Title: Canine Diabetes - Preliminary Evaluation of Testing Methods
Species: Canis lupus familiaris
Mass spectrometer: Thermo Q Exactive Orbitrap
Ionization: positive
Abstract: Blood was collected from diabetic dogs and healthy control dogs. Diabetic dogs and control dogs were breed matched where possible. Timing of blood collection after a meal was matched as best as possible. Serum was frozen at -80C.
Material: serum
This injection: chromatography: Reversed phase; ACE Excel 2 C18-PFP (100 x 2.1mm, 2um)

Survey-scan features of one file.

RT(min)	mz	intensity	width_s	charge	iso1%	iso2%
11.26	168.085	1.1e5	3	-	-	-
11.27	111.051	7.8e4	13	-	-	-
11.29	178.034	9.5e4	3	-	-	-
11.30	134.045	3.7e5	4	-	-	-
11.30	266.151	2.2e5	16	1	23	-
11.30	193.158	1.8e5	18	-	-	-
11.30	229.179	8.7e4	16	-	-	-
11.31	89.008	2.3e5	5	-	-	-
11.31	73.532	1.3e5	11	-	-	-
11.32	74.060	9.8e5	286	-	-	-
11.32	82.022	4.1e5	11	-	-	-
11.32	91.504	3.8e5	11	-	-	-
11.32	174.601	3.5e5	14	2	20	-
11.32	211.169	2.5e5	17	1	14	-
11.34	281.172	8.6e4	5	-	-	-
11.34	111.055	8.2e4	84	-	-	-
11.34	175.148	7.8e4	16	-	-	-
11.35	83.517	1.4e5	8	-	-	-
11.36	225.195	3.5e5	4	-	-	-
11.36	646.473	8.8e4	11	1	40	-
11.37	89.008	2.3e5	6	-	-	-
11.37	331.247	2.2e5	4	-	-	-
11.39	229.122	2.4e5	3	-	-	-
11.40	273.253	3.0e5	18	-	-	-
11.40	102.006	2.2e5	48	-	-	-
11.40	259.237	1.9e5	15	-	-	-
11.40	181.122	1.4e5	3	-	-	-
11.40	185.153	8.6e4	24	-	-	-
11.41	164.060	6.8e5	4	-	-	-
11.41	173.046	3.4e5	4	2	19	-
11.41	152.533	2.5e5	3	-	-	-
11.41	103.054	2.2e5	4	-	-	-
11.41	144.048	2.1e5	3	-	-	-
11.41	386.138	2.1e5	4	-	-	-
11.41	149.059	1.9e5	4	-	-	-
11.41	167.537	1.5e5	3	-	-	-
11.41	149.023	1.4e5	3	-	-	-
11.41	345.111	1.3e5	4	-	-	-
11.41	289.049	1.3e5	3	-	-	-
11.41	350.090	1.2e5	3	-	-	-
11.41	193.573	1.2e5	3	-	-	-
11.41	223.096	9.7e4	3	-	-	-
11.42	154.033	5.8e5	3	-	-	-
11.42	186.055	3.9e5	2	-	-	-
11.42	151.533	2.7e5	4	-	-	-
11.42	376.201	2.2e5	4	1	24	-
11.42	310.101	2.0e5	2	-	-	-
11.42	131.049	1.6e5	3	-	-	-
11.42	330.075	1.3e5	3	-	-	-
11.42	471.339	1.3e5	9	2	64	-
11.42	84.058	1.1e5	4	-	-	-
11.42	674.505	1.1e5	6	1	39	-
11.42	493.353	1.0e5	10	2	57	-
11.42	102.066	8.8e4	5	-	-	-
11.44	84.064	6.4e5	15	-	-	-
11.44	301.074	4.1e5	3	-	-	-
11.44	146.060	2.1e5	5	-	-	-
11.44	171.138	1.7e5	9	-	-	-
11.44	602.447	1.3e5	10	1	34	-
11.44	118.065	1.0e5	5	-	-	-
11.44	111.055	8.8e4	29	-	-	-
11.44	353.230	8.6e4	7	-	-	-
11.44	515.365	8.1e4	11	-	-	-
11.45	159.091	1.0e6	3	-	-	-
11.45	327.130	9.3e5	3	-	-	-
11.45	163.052	8.6e5	3	-	-	-
11.45	130.065	8.5e5	3	-	-	-
11.45	231.076	5.7e5	3	1	12	-
11.45	172.038	4.2e5	3	-	-	-
11.45	328.059	3.2e5	3	-	-	-
11.45	171.038	2.8e5	3	-	-	-
11.45	384.122	1.8e5	3	-	-	-
11.45	132.080	1.6e5	3	-	-	-
11.45	173.036	1.5e5	3	-	-	-
11.45	183.565	1.4e5	3	-	-	-
11.45	147.068	1.3e5	3	-	-	-
11.45	389.101	1.2e5	3	-	-	-
11.45	187.086	1.1e5	3	-	-	-
11.45	151.525	1.1e5	3	-	-	-
11.45	150.525	1.0e5	3	-	-	-
11.45	117.056	8.7e4	3	-	-	-
11.46	424.326	2.8e5	6	1	24	-
11.46	227.175	8.8e4	2	-	-	-
11.48	172.169	4.1e5	3	-	-	-
11.48	429.281	1.1e5	5	1	29	-
11.48	407.299	7.7e4	5	-	-	-
11.49	558.421	1.8e5	9	1	31	-
11.50	343.294	1.4e5	3	-	-	-
11.50	156.042	9.6e4	63	-	-	-
11.51	165.091	7.3e5	3	-	-	-
11.51	200.083	4.1e5	3	2	15	-
11.51	82.022	3.9e5	10	-	-	-
11.51	83.517	1.3e5	5	-	-	-
11.51	251.127	1.2e5	4	-	-	-
11.51	278.150	8.3e4	3	-	-	-
11.53	151.075	3.2e5	5	-	-	-
11.53	89.008	2.5e5	7	-	-	-
11.53	427.313	1.7e5	11	2	49	-
11.53	449.326	1.5e5	11	2	48	-
11.53	73.532	1.1e5	8	-	-	-
11.54	89.507	8.7e5	8	-	-	-
11.54	197.153	1.1e5	6	-	-	-
11.55	91.504	4.7e5	12	-	-	-
11.55	169.158	3.0e5	5	1	10	-
11.57	92.522	2.3e5	12	-	-	-
11.57	514.394	2.1e5	9	-	-	-
11.57	73.064	2.1e5	3	-	-	-
11.57	392.227	1.4e5	3	-	-	-
11.57	566.400	1.0e5	11	-	-	-
11.57	397.183	9.7e4	3	-	-	-
11.57	127.111	8.8e4	27	-	-	-
11.58	70.012	4.4e5	12	-	-	-
11.58	405.301	1.4e5	12	2	55	-
11.59	73.065	9.0e5	2	-	-	-
11.59	311.218	2.8e5	3	-	-	-
11.59	184.609	2.1e5	3	-	-	-
11.59	82.537	2.0e5	57	-	-	-
11.59	137.132	1.1e5	5	-	-	-
11.59	164.096	9.9e4	3	-	-	-
11.62	92.522	2.0e5	7	-	-	-
11.63	295.226	9.0e5	4	1	19	-
11.63	169.122	1.7e5	7	-	-	-
11.63	214.600	1.3e5	4	-	-	-
11.63	213.600	1.0e5	3	-	-	-
11.65	313.236	7.6e5	5	1	19	-
11.65	316.247	2.4e5	3	-	-	-
11.65	226.127	2.3e5	5	2	29	-
11.65	348.273	1.9e5	4	-	-	-
11.65	522.375	1.6e5	11	-	-	-
11.65	544.386	1.2e5	13	-	-	-
11.65	185.116	1.2e5	6	-	-	-
11.65	748.541	1.1e5	12	-	-	-
11.65	255.158	9.8e4	3	-	-	-
11.66	353.156	7.7e5	4	-	-	-
11.66	113.059	3.6e5	4	-	-	-
11.66	225.148	1.8e5	3	-	-	-
11.66	500.862	1.2e5	13	2	50	-
11.66	540.366	8.9e4	5	-	-	-
11.67	83.517	1.5e5	4	-	-	-
11.69	470.368	2.4e5	8	1	29	-
11.69	704.515	1.4e5	11	1	41	-
11.70	522.875	1.1e5	13	-	-	-
11.70	491.847	1.0e5	9	2	43	-
11.71	89.507	8.8e5	23	-	-	-
11.73	82.022	3.7e5	53	-	-	-
11.73	500.360	2.2e5	12	-	-	-
11.73	469.834	1.0e5	11	2	56	-
11.74	478.347	2.9e5	10	2	63	-
11.74	617.432	1.2e5	6	1	28	-
11.74	639.446	7.8e4	12	2	93	-
11.75	660.488	2.1e5	10	1	26	-
11.75	92.522	1.9e5	37	-	-	-
11.76	213.148	1.2e5	4	-	-	-
11.79	287.148	2.9e5	3	-	-	-
11.79	318.190	1.5e5	3	-	-	-
11.79	447.821	1.5e5	9	-	-	-
11.79	595.421	1.3e5	11	2	73	-
11.81	456.334	3.3e5	9	2	49	-
11.81	73.532	1.1e5	27	-	-	-
11.81	458.812	8.7e4	11	-	-	-
11.81	617.426	8.5e4	6	2	87	-
11.82	70.012	4.0e5	9	-	-	-
11.82	573.407	2.1e5	8	2	58	-
11.82	426.341	1.7e5	6	-	-	-
11.82	425.808	1.2e5	11	2	58	-
11.82	564.894	9.6e4	7	2	50	-
11.83	89.008	2.6e5	7	-	-	-
11.83	616.462	2.3e5	8	1	24	-
11.83	436.799	9.7e4	10	2	51	-
11.85	434.321	3.4e5	12	2	41	-
11.85	209.153	1.6e5	4	-	-	-
11.86	542.881	8.6e4	12	2	69	-
11.88	551.394	2.5e5	12	2	59	-
11.89	214.089	2.6e5	4	-	-	-
11.89	188.061	1.6e5	3	-	-	-
11.89	412.809	1.1e5	11	2	48	-
11.90	482.368	3.3e5	7	1	29	-
11.90	403.795	1.1e5	11	2	63	-
11.90	806.582	9.6e4	12	-	-	-
11.90	242.211	9.4e4	15	-	-	-
11.90	465.342	7.8e4	5	-	-	-
11.92	282.206	1.8e5	3	-	-	-
11.92	83.517	1.3e5	13	-	-	-
11.92	520.868	9.7e4	13	1	31	-
11.93	412.308	2.3e5	13	-	-	-
11.93	177.127	9.9e4	3	-	-	-
11.93	264.193	9.6e4	16	-	-	-
11.93	668.468	9.2e4	11	2	59	-
11.93	414.786	9.1e4	12	2	48	-
11.95	529.381	3.3e5	10	2	54	-
11.95	572.436	2.3e5	9	1	17	-
11.96	169.158	1.9e5	4	-	-	-
11.96	646.454	1.4e5	11	2	90	-
11.96	498.855	1.3e5	8	2	60	-
11.97	762.556	1.8e5	10	1	36	-
11.99	507.368	3.8e5	11	2	59	-
12.00	624.442	1.8e5	10	2	68	-
12.00	92.503	1.1e5	42	-	-	-
12.00	509.846	1.1e5	11	2	48	-
12.01	108.081	1.0e5	197	-	-	-
12.01	500.355	1.0e5	9	-	-	-
12.06	296.255	1.7e5	3	-	-	-
12.06	476.842	1.4e5	11	2	56	-
12.06	487.833	1.2e5	11	2	51	-
12.07	485.355	4.1e5	11	2	55	-
12.07	185.153	2.8e5	5	-	-	-
12.07	718.530	2.2e5	9	1	30	-
12.07	528.410	2.2e5	8	1	29	-
12.07	602.428	2.1e5	11	2	74	-
12.07	593.915	8.9e4	9	2	63	-
12.08	463.342	4.3e5	11	2	50	-
12.08	580.416	3.1e5	10	1	32	-
12.08	181.086	1.1e5	3	-	-	-
12.08	83.517	1.1e5	8	-	-	-
12.08	209.189	1.1e5	6	-	-	-
12.08	571.902	1.1e5	10	2	48	-
12.08	697.488	8.9e4	10	2	69	-
12.10	89.507	9.4e5	7	-	-	-
12.10	465.820	1.4e5	11	2	48	-
12.10	455.330	9.0e4	10	2	35	-
12.10	219.138	8.9e4	6	-	-	-
12.11	277.179	9.0e5	3	1	19	-
12.11	230.247	6.6e5	3	1	15	-
12.11	262.143	3.6e5	3	-	-	-
12.11	276.193	1.4e5	2	-	-	-
12.11	675.978	8.4e4	14	-	-	-
12.11	446.315	8.1e4	12	-	-	-
12.12	580.917	1.6e5	11	-	-	-
12.14	454.829	1.6e5	12	-	-	-
12.15	674.504	1.9e5	10	-	-	-
12.15	549.889	1.2e5	11	2	62	-
12.15	675.469	1.2e5	10	-	-	-
12.15	560.880	7.9e4	11	2	85	-
12.16	89.507	9.4e5	4	-	-	-
12.16	89.008	3.5e5	17	-	-	-
12.16	558.402	3.4e5	10	2	51	-
12.16	216.096	2.2e5	3	-	-	-
12.16	333.166	1.8e5	3	-	-	-
12.18	171.138	5.5e5	5	1	12	-
12.18	441.329	3.7e5	11	2	44	-
12.18	153.127	1.7e5	4	-	-	-
12.18	432.815	1.6e5	11	2	43	-
12.19	186.221	2.7e5	3	-	-	-
12.19	209.153	2.4e5	6	-	-	-
12.19	342.263	1.9e5	3	-	-	-
12.19	653.462	1.7e5	11	2	70	-
12.19	227.200	1.6e5	4	-	-	-
12.19	290.268	1.3e5	3	-	-	-
12.19	443.806	1.2e5	7	-	-	-
12.20	536.390	3.7e5	10	2	63	-
12.20	538.867	1.2e5	11	2	61	-
12.20	92.503	1.1e5	6	-	-	-
12.20	309.169	1.1e5	3	-	-	-
12.20	135.080	7.8e4	9	-	-	-
12.22	631.445	1.7e5	11	2	78	-
12.22	527.876	1.5e5	10	2	54	-
12.22	622.936	7.9e4	9	2	71	-
12.23	484.384	1.5e5	7	1	27	-
12.26	419.316	2.6e5	8	2	46	-
12.26	820.599	1.2e5	11	1	48	-
12.27	514.376	3.7e5	12	2	53	-
12.27	376.201	1.8e5	5	1	23	-
12.27	630.478	1.7e5	10	-	-	-
12.27	516.854	1.1e5	10	2	61	-
12.27	410.802	1.1e5	11	2	52	-
12.27	421.793	8.3e4	12	-	-	-
12.29	540.410	2.3e5	7	1	38	-
12.29	609.436	2.1e5	12	2	64	-
12.29	505.863	1.4e5	10	2	68	-
12.30	91.008	1.4e5	55	-	-	-
12.31	600.923	8.4e4	11	2	59	-
12.33	413.286	1.4e5	3	-	-	-
12.33	391.305	1.4e5	3	-	-	-
12.33	373.294	1.0e5	3	-	-	-
12.34	129.127	6.3e5	3	-	-	-
12.34	492.363	4.1e5	11	2	53	-
12.34	183.174	1.7e5	10	-	-	-
12.34	111.117	1.5e5	4	-	-	-
12.34	776.572	1.4e5	11	1	43	-
12.34	277.177	1.1e5	5	-	-	-
12.34	704.496	9.3e4	11	2	77	-
12.34	255.195	9.2e4	4	-	-	-
12.34	189.606	8.8e4	3	-	-	-
12.35	327.007	2.0e5	3	-	-	-
12.35	329.004	2.0e5	3	-	-	-
12.35	483.850	1.4e5	11	2	59	-
12.35	494.841	1.2e5	12	2	50	-
12.37	185.626	7.9e4	118	-	-	-
12.38	587.422	2.6e5	11	2	66	-
12.38	682.985	1.0e5	8	2	44	-
12.40	177.054	6.5e5	3	-	-	-
12.40	223.096	5.8e5	4	-	-	-
12.40	149.023	1.7e5	3	-	-	-
12.40	578.910	8.9e4	13	-	-	-
12.40	172.052	8.7e4	3	-	-	-
12.40	589.901	8.0e4	12	-	-	-
12.41	354.284	8.3e5	4	-	-	-
12.41	163.133	1.2e5	5	-	-	-
12.42	470.350	3.7e5	12	2	50	-
12.42	565.410	2.8e5	12	2	65	-
12.42	272.258	1.6e5	3	-	-	-
12.42	660.470	1.6e5	12	-	-	-
12.42	586.452	1.5e5	9	-	-	-
12.42	682.484	1.4e5	9	1	34	-
12.42	472.828	1.2e5	13	-	-	-
12.42	556.897	1.2e5	11	2	56	-
12.42	453.323	8.1e4	10	-	-	-
12.42	567.887	8.1e4	9	2	58	-
12.44	191.143	7.2e5	3	-	-	-
12.44	89.008	4.1e5	11	-	-	-
12.44	461.836	1.7e5	12	2	50	-
12.44	732.546	1.5e5	12	-	-	-
12.44	213.148	1.1e5	4	-	-	-
12.45	288.289	1.4e5	3	-	-	-
12.45	92.503	1.1e5	13	-	-	-
12.45	83.517	9.0e4	50	-	-	-
12.47	660.972	1.0e5	12	2	44	-
12.48	543.397	3.3e5	11	2	60	-
12.48	94.065	9.3e4	97	-	-	-
12.48	629.944	7.8e4	7	-	-	-
12.48	524.372	7.7e4	12	-	-	-
12.49	256.226	3.8e5	15	1	16	-
12.49	89.008	3.7e5	3	-	-	-
12.49	638.458	1.7e5	12	2	78	-
12.49	534.884	1.3e5	12	2	51	-
12.49	200.201	1.1e5	6	-	-	-
12.49	545.875	8.8e4	11	2	57	-
12.51	311.185	1.3e5	3	-	-	-
12.51	211.169	9.6e4	21	-	-	-
12.52	228.120	6.3e5	3	2	30	-
12.52	84.064	4.6e5	34	-	-	-
12.52	257.619	2.4e5	4	-	-	-
12.52	423.295	1.8e5	4	-	-	-
12.52	405.285	1.6e5	4	-	-	-
12.52	439.823	1.3e5	11	2	67	-
12.52	434.311	1.1e5	3	-	-	-
12.54	448.337	3.0e5	10	2	61	-
12.54	92.503	1.2e5	6	-	-	-
12.54	450.814	8.8e4	11	2	66	-
12.54	878.640	7.8e4	9	1	48	-
12.55	111.051	1.5e5	35	-	-	-
12.55	468.308	1.4e5	3	-	-	-
12.55	513.372	8.1e4	11	-	-	-
12.56	209.153	7.4e5	3	1	15	-
12.56	199.169	6.6e5	3	1	14	-
12.56	111.116	4.2e5	3	-	-	-
12.56	97.076	2.7e5	197	-	-	-
12.56	217.179	1.7e5	3	-	-	-
12.56	193.122	1.5e5	4	-	-	-
12.58	278.208	3.6e5	15	-	-	-
12.58	521.384	3.2e5	12	2	59	-
12.58	523.862	8.9e4	11	2	78	-
12.58	711.504	8.0e4	11	2	85	-
12.59	616.444	2.2e5	13	2	61	-
12.59	512.870	1.3e5	11	-	-	-
12.59	688.520	1.1e5	11	-	-	-
12.60	110.988	1.5e5	19	-	-	-
12.60	689.483	1.0e5	7	-	-	-
12.60	834.612	9.6e4	12	-	-	-
12.60	502.292	7.8e4	4	-	-	-
12.62	89.008	3.8e5	7	-	-	-
12.63	594.431	2.0e5	12	2	61	-
12.63	426.323	1.7e5	11	2	44	-
12.63	311.126	9.7e4	3	-	-	-
12.64	598.452	1.2e5	6	-	-	-
12.66	92.503	1.4e5	7	-	-	-
12.66	90.977	1.2e5	439	-	-	-
12.66	490.857	1.1e5	9	2	74	-
12.66	417.810	9.5e4	11	2	42	-
12.67	499.371	3.0e5	10	2	54	-
12.67	290.208	2.9e5	3	-	-	-
12.67	268.226	2.2e5	3	-	-	-
12.67	217.104	1.0e5	3	-	-	-
12.67	288.289	9.0e4	3	-	-	-
12.67	501.849	8.6e4	11	-	-	-
12.68	180.102	2.2e5	3	-	-	-
12.68	102.064	8.8e4	19	-	-	-
12.68	113.070	8.6e4	167	-	-	-
12.68	667.479	8.4e4	13	2	103	-
12.70	572.417	2.0e5	11	2	63	-
12.70	219.195	2.0e5	3	-	-	-
12.70	299.257	1.3e5	3	-	-	-
12.70	236.222	1.2e5	3	-	-	-
12.73	89.008	3.7e5	3	-	-	-
12.74	502.292	1.1e5	3	-	-	-
12.74	563.905	7.7e4	13	-	-	-
12.75	208.098	8.5e5	4	2	20	-
12.75	84.064	3.7e5	7	-	-	-
12.75	477.357	2.5e5	11	2	44	-
12.75	110.991	1.7e5	16	-	-	-
12.75	645.462	1.2e5	11	1	40	-
12.75	544.338	9.3e4	13	-	-	-
12.75	225.148	8.9e4	3	-	-	-
12.77	437.193	2.8e5	3	1	26	-
12.77	299.257	2.2e5	4	-	-	-
12.77	281.247	2.0e5	3	-	-	-
12.77	197.153	1.6e5	7	-	-	-
12.77	415.211	1.5e5	3	-	-	-
12.77	228.124	8.8e4	3	-	-	-
12.77	432.237	8.4e4	3	-	-	-
